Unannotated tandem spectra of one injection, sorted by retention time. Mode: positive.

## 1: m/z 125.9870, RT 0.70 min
81.072 9
83.005 12
83.048 8
84.043 10
84.931 7
84.960 100
85.026 5
86.061 11
91.024 11
99.005 8
102.970 23
106.943 14
109.028 8
110.026 13
110.978 9
113.963 7
120.979 9

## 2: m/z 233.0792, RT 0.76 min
84.932 11
84.960 76
86.097 11
95.085 9
102.968 13
116.966 12
118.901 5
125.969 10
129.030 10
131.974 11
144.961 16
145.019 12
146.994 15
159.984 19
162.975 9
163.028 9
166.035 11
174.975 13
176.107 10
178.944 6
181.048 10
187.110 16
188.129 7
190.963 9
195.055 12
196.967 9
233.080 100

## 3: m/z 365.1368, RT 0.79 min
85.067 51
98.059 35
100.113 52
101.973 46
118.076 58
140.079 52
144.064 65
164.104 38
176.898 34
182.118 52
182.913 66
183.041 43
200.130 89
201.004 49
203.158 57
233.083 63
234.984 45
252.987 55
275.030 49
275.732 77
283.035 28
288.052 49
293.159 40
297.068 48
309.146 29
311.160 38
318.943 43
323.059 31
337.205 100
340.236 52
342.087 52
354.962 58
359.239 28

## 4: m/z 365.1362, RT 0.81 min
86.095 12
112.993 8
131.001 9
140.071 8
146.081 8
154.087 9
159.853 5
162.076 4
163.073 9
164.108 10
164.988 5
166.120 12
185.025 10
186.974 5
201.005 10
201.139 4
202.859 9
217.994 11
233.079 9
250.859 8
251.130 4
267.121 9
268.953 8
277.060 14
283.071 10
285.060 9
289.935 12
291.036 7
309.144 9
311.160 10
326.018 9
329.169 18
334.957 6
335.164 8
343.013 6
365.137 100

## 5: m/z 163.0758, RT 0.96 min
77.038 18
84.959 100
91.050 18
96.053 15
97.011 12
100.933 10
102.969 16
103.050 12
105.033 94
105.932 7
106.036 6
106.994 10
115.964 10
116.001 10
119.006 10
120.080 13
120.983 9
122.086 10
126.973 11
127.041 8
134.963 6
136.053 9
145.013 6
145.938 6
151.011 9
152.953 6
161.042 9
163.075 53

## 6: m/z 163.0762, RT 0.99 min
84.960 74
90.947 9
94.029 4
99.048 13
99.971 5
102.046 10
105.035 92
106.040 7
116.033 8
117.983 9
118.943 8
120.082 20
127.039 9
133.032 7
143.003 6
145.019 12
146.059 8
146.934 7
163.075 100

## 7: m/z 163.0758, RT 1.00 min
84.959 100
84.997 12
100.934 8
100.977 5
102.971 12
105.034 87
106.037 10
110.976 8
116.980 10
117.980 10
120.080 36
134.051 11
135.968 6
136.954 14
136.992 10
145.047 5
147.054 10
163.075 55

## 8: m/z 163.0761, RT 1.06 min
84.960 100
85.966 6
87.043 5
88.039 5
90.947 6
91.055 4
98.018 7
100.931 4
102.970 7
105.031 29
106.037 7
120.080 31
120.981 6
127.024 6
127.041 5
134.110 7
134.967 4
145.016 5
145.051 14
149.987 7
163.075 57

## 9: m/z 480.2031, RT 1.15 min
91.990 5
103.053 5
111.013 4
120.081 91
121.082 12
134.013 5
137.068 4
150.067 6
158.012 11
166.086 100
167.091 12
202.012 4
211.066 5
211.110 5
220.901 4
239.972 5
242.040 4
248.032 5
253.020 4
267.055 6
269.967 5
312.049 5
329.937 6
334.031 5
335.157 4
363.095 5
401.087 4
421.020 5

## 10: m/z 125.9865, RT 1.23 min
84.045 5
84.960 100
85.063 5
88.932 5
100.074 5
109.028 10

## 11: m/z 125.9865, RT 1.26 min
84.960 100
86.963 6
102.973 16
106.939 5
108.984 6
109.030 13

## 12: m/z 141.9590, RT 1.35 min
83.061 12
83.953 7
84.961 100
90.944 10
96.960 10
97.968 19
99.024 8
99.955 11
100.096 14
102.970 13
107.021 10
109.034 13
113.969 25
114.983 6
125.027 21
128.001 9
131.971 22

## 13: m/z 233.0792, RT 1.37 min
82.990 16
84.958 100
86.094 30
90.947 10
93.069 13
99.078 13
105.032 19
125.983 13
126.057 11
128.951 24
130.966 12
132.104 68
132.956 15
134.973 12
140.923 14
143.003 15
143.999 59
144.961 24
145.000 13
145.016 11
146.987 13
149.013 13
157.998 17
162.050 11
162.970 44
163.023 12
164.998 12
169.137 11
181.040 19
187.148 46
190.005 17
192.991 15
199.134 16
205.012 16
208.977 12
233.077 77

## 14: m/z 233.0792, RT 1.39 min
84.960 20
86.096 21
100.967 11
105.010 6
105.036 4
117.003 8
120.978 4
125.986 5
126.989 4
128.989 12
132.101 31
137.093 5
138.992 4
139.016 4
142.042 5
143.110 6
144.957 9
146.998 5
162.011 5
162.973 4
163.035 15
166.002 4
167.008 5
170.969 4
181.038 14
187.144 28
193.003 7
199.009 4
205.001 5
205.061 4
207.003 4
208.961 4
209.980 5
215.144 12
225.058 5
233.080 100

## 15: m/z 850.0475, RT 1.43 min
155.003 4
164.961 5
167.939 10
175.987 7
185.948 6
216.955 6
225.932 7
227.927 11
233.074 6
243.941 10
245.935 10
246.919 13
299.931 8
317.936 7
319.932 10
359.956 7
393.696 6
413.917 6
563.966 8
583.987 9
675.974 13
695.991 4
788.849 4
807.997 100
809.006 10
810.020 6
850.049 8

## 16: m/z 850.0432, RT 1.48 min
212.913 4
227.925 5
228.911 5
245.938 11
248.911 5
543.958 4
675.972 5
693.985 4
808.001 100
809.002 16
850.051 15

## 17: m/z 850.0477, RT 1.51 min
154.999 4
164.958 4
175.989 9
185.951 4
212.913 5
228.912 4
233.078 6
246.925 4
248.918 12
299.924 11
320.915 4
359.941 4
635.981 5
675.986 7
808.000 100
808.993 16
850.060 7

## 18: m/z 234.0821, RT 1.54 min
84.943 14
84.961 41
86.095 43
86.955 18
98.968 10
105.035 17
107.025 18
109.104 24
116.987 26
132.062 17
132.084 18
132.102 100
133.107 29
134.976 26
136.990 15
140.990 9
141.138 17
142.120 15
143.010 18
146.995 21
155.066 19
160.992 15
162.912 14
169.131 12
170.139 11
176.989 14
181.948 11
186.953 11
187.145 83
193.003 10
205.006 16
208.976 16
211.000 14
215.141 24
222.940 14
231.938 12

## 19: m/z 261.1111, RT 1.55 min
83.063 20
84.043 53
84.960 12
86.096 31
111.042 13
112.075 7
113.966 12
115.078 12
119.001 13
128.071 13
131.006 11
131.056 12
132.102 77
141.058 12
142.121 12
145.074 20
149.100 9
150.963 13
167.014 10
176.980 9
185.984 10
189.042 9
197.133 34
198.958 8
204.113 9
214.147 35
215.147 16
217.174 8
220.052 11
221.040 8
232.155 8
233.169 10
237.009 7
242.148 58
243.136 30
261.113 100

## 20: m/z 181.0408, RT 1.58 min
84.960 24
89.938 14
96.974 30
97.969 60
99.947 10
105.031 15
106.993 13
108.047 12
110.973 13
111.968 20
113.963 64
115.982 27
117.054 14
130.963 13
131.973 29
136.954 12
139.071 7
139.957 11
141.958 52
159.867 9
159.970 100
160.070 15
161.057 16
163.015 13

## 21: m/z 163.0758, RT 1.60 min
77.037 11
83.007 8
84.961 100
97.998 12
100.967 5
102.969 12
105.034 77
106.038 6
109.026 5
118.946 12
120.977 5
120.992 4
128.942 9
144.958 4
145.012 7
146.002 8
163.078 76

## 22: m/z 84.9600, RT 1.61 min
84.081 25
84.960 100
85.002 5

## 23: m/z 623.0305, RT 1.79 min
164.959 18
185.952 15
204.976 20
208.921 13
208.968 18
210.921 14
212.914 16
225.934 14
227.924 23
228.911 48
229.923 21
230.925 14
243.939 23
245.937 61
247.930 21
250.908 16
269.936 39
274.939 17
289.948 69
290.923 22
309.951 16
311.950 44
329.961 14
331.953 15
349.964 18
351.962 19
373.953 18
393.973 23
413.976 35
415.972 25
475.997 30
477.989 21
533.081 15
540.013 37
558.021 24
623.034 100

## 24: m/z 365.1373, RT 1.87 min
83.051 5
86.095 5
110.095 6
112.920 2
138.054 4
140.071 4
149.860 4
156.048 4
161.018 7
167.066 6
178.010 3
193.010 5
201.005 6
203.132 5
215.144 8
225.013 5
229.120 5
243.099 3
244.107 5
251.099 6
271.969 7
281.196 4
285.071 6
285.141 5
309.841 3
311.026 3
311.172 4
312.334 4
317.207 5
365.138 100

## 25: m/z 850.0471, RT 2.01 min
104.031 8
111.976 7
134.997 7
153.994 5
165.962 5
175.987 8
211.902 5
212.909 7
227.937 5
228.916 7
233.983 5
236.967 10
245.937 27
246.923 12
283.784 5
293.968 7
297.934 10
308.971 5
311.058 6
318.931 5
319.934 11
320.915 5
321.929 5
340.935 6
347.961 5
368.821 5
460.991 5
543.970 12
583.967 7
675.980 13
679.895 5
789.672 6
807.836 6
808.002 100
809.003 27
850.050 10

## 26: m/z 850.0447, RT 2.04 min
108.026 6
112.926 4
164.960 5
165.941 4
167.945 7
185.947 8
207.919 5
221.942 5
226.996 4
227.929 4
228.912 13
230.926 6
244.926 7
245.937 18
258.961 4
267.003 5
319.936 6
326.967 6
435.077 6
483.806 6
500.991 5
508.911 5
523.964 9
534.903 5
563.961 5
564.699 4
609.397 5
623.907 5
643.836 5
675.984 20
692.992 5
694.017 6
808.003 100
809.007 22
810.007 8
850.039 17

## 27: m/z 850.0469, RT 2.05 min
155.002 4
212.919 7
227.926 12
228.910 8
234.964 5
236.961 8
245.936 5
248.918 5
411.940 9
451.957 6
675.984 9
807.882 4
807.997 100
808.990 6
809.034 11
810.000 4
850.046 13

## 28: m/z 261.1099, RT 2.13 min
84.959 6
100.990 13
106.076 11
117.935 8
131.020 8
136.078 12
141.955 10
142.125 10
144.116 10
145.073 11
149.010 5
158.993 13
161.015 11
162.969 14
174.980 8
193.048 12
197.110 8
205.037 20
206.066 8
207.022 6
218.997 12
223.085 11
225.142 6
242.139 22
261.107 100

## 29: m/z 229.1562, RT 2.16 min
83.950 10
84.959 35
85.061 8
97.967 7
99.042 11
105.033 46
119.084 16
125.005 12
125.986 11
136.044 7
136.080 7
144.960 8
149.059 100
155.071 7
159.978 6
163.024 7
165.130 6
169.017 5
199.021 10
218.037 7
229.155 15

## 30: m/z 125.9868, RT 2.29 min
84.960 100
85.026 5
102.969 4
109.027 16

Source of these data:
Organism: Homo sapiens
Acquired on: maXis
Material: stool
Extract: ethanol extraction
Recent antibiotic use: <1 week
Study: CMI - UVA Fecal Metabolomics 10.11.2018
Repository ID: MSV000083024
